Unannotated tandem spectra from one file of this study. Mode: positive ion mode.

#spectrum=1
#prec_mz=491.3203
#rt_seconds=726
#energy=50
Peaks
491.320 [100.0]
175.033 [6.7]
473.310 [4.3]
251.092 [1.3]
269.102 [1.2]
331.073 [1.1]
72.078 [1.1]
87.042 [1.0]
70.063 [0.9]
110.069 [0.8]
80.946 [0.7]
56.963 [0.7]
84.042 [0.7]
84.957 [0.6]
272.995 [0.5]
$$$$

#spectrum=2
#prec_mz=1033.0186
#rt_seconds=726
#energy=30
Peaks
129.103 [100.0]
218.150 [66.5]
226.083 [32.1]
84.081 [30.2]
244.093 [28.9]
297.120 [25.4]
499.178 [18.7]
201.124 [18.0]
242.187 [16.7]
412.146 [15.8]
331.234 [15.6]
86.097 [14.6]
269.125 [12.3]
481.167 [12.2]
460.277 [9.9]
186.088 [9.9]
517.189 [9.1]
442.267 [9.1]
274.104 [9.1]
102.055 [8.9]
84.045 [8.5]
199.072 [8.3]
235.119 [8.2]
550.226 [8.0]
316.115 [7.8]
315.130 [7.7]
187.072 [7.6]
101.071 [7.1]
$$$$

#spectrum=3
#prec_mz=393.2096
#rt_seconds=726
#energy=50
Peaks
393.210 [100.0]
182.925 [25.8]
164.915 [20.1]
84.958 [17.1]
56.963 [10.6]
193.918 [9.4]
175.907 [9.3]
149.022 [8.7]
57.068 [6.0]
175.033 [5.5]
102.968 [5.3]
134.095 [5.2]
192.909 [4.8]
146.904 [3.9]
150.025 [3.8]
210.920 [3.7]
256.941 [3.6]
86.095 [3.3]
294.978 [3.3]
131.973 [3.2]
206.926 [3.1]
70.063 [3.1]
234.920 [3.1]
252.931 [2.9]
177.042 [2.9]
230.961 [2.8]
258.937 [2.8]
67.052 [2.6]
$$$$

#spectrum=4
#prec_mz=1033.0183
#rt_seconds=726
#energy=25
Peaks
218.150 [100.0]
129.103 [74.0]
1033.019 [58.8]
460.277 [50.9]
331.234 [37.5]
244.093 [21.0]
499.178 [20.7]
297.120 [19.0]
242.186 [18.8]
575.303 [17.9]
442.266 [16.8]
818.443 [15.8]
818.945 [15.6]
880.452 [15.6]
646.341 [15.6]
84.081 [15.5]
226.083 [14.9]
517.188 [12.4]
412.147 [12.1]
201.124 [11.2]
1024.014 [11.0]
630.275 [10.4]
461.281 [9.2]
315.130 [9.1]
612.264 [8.9]
430.158 [8.7]
269.125 [8.4]
924.448 [8.2]
$$$$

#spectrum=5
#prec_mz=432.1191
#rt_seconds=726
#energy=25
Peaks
262.037 [100.0]
320.830 [34.5]
244.027 [31.8]
57.070 [31.1]
221.876 [29.1]
320.970 [25.8]
338.841 [24.8]
175.034 [23.8]
85.065 [18.1]
256.890 [15.0]
263.030 [14.5]
245.035 [12.2]
320.936 [11.5]
302.959 [11.1]
172.042 [10.0]
131.974 [9.9]
310.846 [9.5]
89.060 [9.4]
133.086 [9.3]
171.034 [8.7]
338.946 [8.1]
133.990 [7.8]
115.979 [7.8]
261.932 [7.3]
292.836 [6.5]
407.031 [6.3]
149.985 [6.2]
318.835 [6.1]
$$$$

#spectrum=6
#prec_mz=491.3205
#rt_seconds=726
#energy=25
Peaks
491.320 [100.0]
175.033 [13.9]
451.019 [5.3]
176.036 [1.2]
423.025 [0.9]
339.072 [0.8]
469.030 [0.7]
426.997 [0.7]
255.014 [0.7]
175.095 [0.6]
467.839 [0.6]
$$$$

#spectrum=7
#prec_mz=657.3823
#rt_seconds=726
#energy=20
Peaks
171.113 [100.0]
657.382 [70.2]
359.229 [65.5]
469.266 [43.7]
299.160 [23.4]
172.097 [22.7]
639.371 [17.6]
341.218 [16.0]
342.202 [8.7]
281.150 [5.8]
360.233 [4.7]
470.270 [4.6]
$$$$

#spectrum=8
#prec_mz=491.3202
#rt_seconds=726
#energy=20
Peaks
491.320 [100.0]
175.033 [16.0]
451.020 [11.5]
469.030 [2.5]
176.036 [1.2]
426.995 [1.2]
178.229 [1.2]
175.095 [1.1]
487.040 [1.1]
339.072 [1.0]
473.106 [0.9]
380.889 [0.9]
467.839 [0.8]
451.056 [0.7]
361.015 [0.7]
423.025 [0.7]
419.053 [0.7]
$$$$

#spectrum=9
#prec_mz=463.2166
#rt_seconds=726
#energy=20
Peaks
463.216 [100.0]
$$$$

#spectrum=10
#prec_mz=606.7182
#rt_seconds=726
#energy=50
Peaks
110.072 [100.0]
70.065 [78.6]
86.097 [72.4]
129.102 [60.9]
84.081 [59.5]
84.045 [26.5]
251.150 [23.8]
166.061 [15.0]
380.193 [13.8]
267.109 [13.7]
72.081 [13.4]
183.149 [12.9]
178.134 [12.2]
234.124 [11.2]
362.182 [10.9]
101.071 [10.8]
102.055 [8.9]
157.097 [8.6]
223.155 [8.4]
239.114 [7.9]
240.134 [7.7]
215.139 [6.5]
111.075 [6.1]
187.071 [5.7]
83.061 [5.5]
159.077 [5.5]
249.099 [5.2]
132.102 [5.0]
$$$$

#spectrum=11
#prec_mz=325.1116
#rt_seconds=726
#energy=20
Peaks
325.111 [100.0]
284.294 [3.2]
263.011 [2.7]
250.086 [2.0]
80.948 [2.0]
269.104 [1.6]
93.036 [0.5]
$$$$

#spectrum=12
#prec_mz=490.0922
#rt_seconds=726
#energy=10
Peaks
490.091 [100.0]
410.135 [47.5]
175.033 [7.8]
411.139 [5.4]
$$$$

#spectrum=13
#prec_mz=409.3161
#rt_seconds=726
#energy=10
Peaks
409.316 [100.0]
369.197 [1.4]
368.389 [0.9]
387.206 [0.7]
386.911 [0.5]
$$$$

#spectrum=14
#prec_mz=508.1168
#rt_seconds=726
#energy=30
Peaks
503.111 [100.0]
415.131 [63.3]
485.100 [42.4]
391.058 [19.2]
175.033 [17.2]
373.048 [14.4]
504.114 [13.6]
397.120 [13.5]
467.090 [11.9]
433.142 [10.1]
416.134 [6.8]
371.141 [6.1]
486.104 [5.5]
353.131 [4.1]
$$$$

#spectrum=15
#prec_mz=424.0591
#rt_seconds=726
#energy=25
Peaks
419.053 [100.0]
401.043 [46.2]
331.074 [24.5]
313.063 [10.9]
175.033 [9.6]
420.057 [9.3]
383.032 [7.3]
307.001 [6.4]
288.990 [5.8]
402.047 [4.3]
$$$$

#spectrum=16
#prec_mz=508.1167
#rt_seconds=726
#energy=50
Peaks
371.141 [100.0]
303.079 [67.2]
353.131 [61.1]
301.063 [50.9]
391.058 [50.7]
373.048 [41.4]
285.068 [39.9]
283.052 [20.9]
415.131 [19.4]
329.094 [17.3]
259.016 [15.9]
349.011 [15.8]
175.033 [15.2]
369.126 [15.1]
285.032 [14.6]
217.005 [14.2]
331.001 [12.4]
260.995 [11.4]
279.006 [11.1]
372.145 [11.0]
267.057 [10.5]
319.073 [9.6]
315.078 [9.3]
241.005 [7.5]
235.016 [7.1]
321.089 [6.8]
389.152 [6.4]
329.022 [6.3]
$$$$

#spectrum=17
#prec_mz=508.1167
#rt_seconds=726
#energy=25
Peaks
503.111 [100.0]
485.100 [39.3]
415.131 [13.9]
504.114 [13.1]
467.090 [12.0]
175.033 [8.5]
486.104 [5.0]
$$$$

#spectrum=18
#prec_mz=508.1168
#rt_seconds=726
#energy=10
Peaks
503.111 [100.0]
485.100 [39.0]
504.114 [13.3]
467.089 [12.0]
486.103 [5.0]
$$$$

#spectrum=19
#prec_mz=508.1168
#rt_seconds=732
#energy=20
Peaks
503.111 [100.0]
485.100 [39.9]
504.114 [12.5]
467.089 [12.2]
175.033 [5.0]
486.103 [4.7]
$$$$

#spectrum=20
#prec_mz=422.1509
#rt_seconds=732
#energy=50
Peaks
374.184 [100.0]
375.187 [15.5]
$$$$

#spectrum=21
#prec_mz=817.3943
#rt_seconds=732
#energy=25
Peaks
147.076 [100.0]
259.092 [81.3]
260.160 [80.7]
86.096 [56.0]
171.112 [56.0]
388.135 [47.0]
300.155 [45.8]
143.117 [43.6]
429.198 [37.6]
411.187 [37.1]
241.081 [35.2]
558.240 [33.6]
243.134 [31.8]
370.124 [28.7]
372.176 [28.5]
102.054 [16.4]
371.192 [15.5]
383.192 [15.1]
540.230 [14.6]
354.165 [14.0]
130.049 [13.4]
366.166 [11.9]
389.203 [10.7]
413.239 [10.4]
530.245 [10.3]
395.229 [10.2]
401.203 [9.6]
367.233 [9.1]
$$$$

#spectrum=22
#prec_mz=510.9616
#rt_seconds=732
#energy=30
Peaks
120.081 [100.0]
70.065 [24.6]
474.303 [14.9]
391.220 [13.9]
350.229 [13.7]
254.161 [11.0]
129.102 [9.4]
343.182 [8.5]
329.184 [7.8]
121.084 [7.3]
226.155 [7.0]
350.730 [5.3]
60.056 [4.8]
267.149 [4.2]
$$$$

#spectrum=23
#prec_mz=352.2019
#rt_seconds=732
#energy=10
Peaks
352.202 [100.0]
221.107 [1.1]
$$$$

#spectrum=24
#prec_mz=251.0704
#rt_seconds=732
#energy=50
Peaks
56.964 [100.0]
130.932 [24.0]
148.943 [23.3]
216.970 [13.8]
84.959 [13.6]
159.033 [11.7]
198.959 [7.5]
203.938 [6.8]
190.954 [6.7]
242.985 [6.3]
186.936 [6.2]
241.006 [6.0]
166.954 [5.2]
74.975 [5.1]
141.022 [5.1]
162.991 [5.0]
218.949 [4.9]
145.017 [4.7]
133.017 [4.4]
217.006 [4.2]
161.048 [4.2]
204.938 [4.2]
102.970 [4.0]
$$$$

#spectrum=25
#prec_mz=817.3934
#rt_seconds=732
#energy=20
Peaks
671.324 [100.0]
558.240 [85.1]
260.159 [39.8]
147.075 [29.4]
643.329 [27.8]
429.197 [26.0]
817.393 [25.6]
540.229 [24.7]
259.091 [23.4]
389.202 [19.1]
411.186 [18.8]
388.134 [18.7]
524.270 [18.6]
653.313 [17.7]
175.033 [17.1]
300.154 [16.9]
672.326 [15.6]
518.245 [15.0]
372.175 [14.3]
171.112 [12.6]
530.245 [12.4]
371.191 [11.7]
413.238 [9.8]
559.243 [9.4]
501.218 [8.6]
647.287 [7.9]
542.281 [7.4]
86.095 [7.4]
$$$$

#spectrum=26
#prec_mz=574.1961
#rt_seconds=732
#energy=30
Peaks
175.033 [100.0]
422.151 [32.0]
374.184 [12.5]
$$$$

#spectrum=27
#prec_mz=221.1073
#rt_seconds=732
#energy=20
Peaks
221.107 [100.0]
220.096 [0.7]
$$$$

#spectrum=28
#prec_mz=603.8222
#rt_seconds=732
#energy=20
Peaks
603.822 [100.0]
599.570 [9.6]
599.820 [7.3]
599.319 [7.2]
600.071 [4.0]
249.158 [3.9]
277.153 [2.6]
471.896 [2.1]
535.036 [1.7]
472.230 [1.6]
600.321 [1.5]
583.650 [1.3]
534.784 [1.2]
136.073 [1.2]
175.032 [1.1]
583.983 [1.0]
535.286 [1.0]
500.303 [0.9]
405.212 [0.8]
$$$$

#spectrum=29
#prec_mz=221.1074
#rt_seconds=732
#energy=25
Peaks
221.107 [100.0]
220.096 [0.7]
$$$$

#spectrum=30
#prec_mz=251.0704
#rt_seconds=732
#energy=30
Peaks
56.964 [100.0]
184.014 [71.4]
161.048 [66.1]
162.991 [52.1]
155.983 [47.0]
177.007 [45.7]
209.952 [32.7]
205.038 [31.4]
175.009 [25.3]
97.991 [24.0]
179.059 [23.7]
116.001 [18.9]
203.938 [17.6]
153.986 [16.0]
146.978 [14.2]
159.032 [14.0]
148.975 [13.5]
84.959 [13.0]
241.006 [12.9]
143.037 [10.7]
226.954 [9.9]
204.938 [9.2]
204.957 [8.4]
223.049 [8.0]
168.001 [7.8]
74.975 [7.5]
144.980 [6.8]
210.951 [6.8]
$$$$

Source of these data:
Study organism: Homo sapiens
Title: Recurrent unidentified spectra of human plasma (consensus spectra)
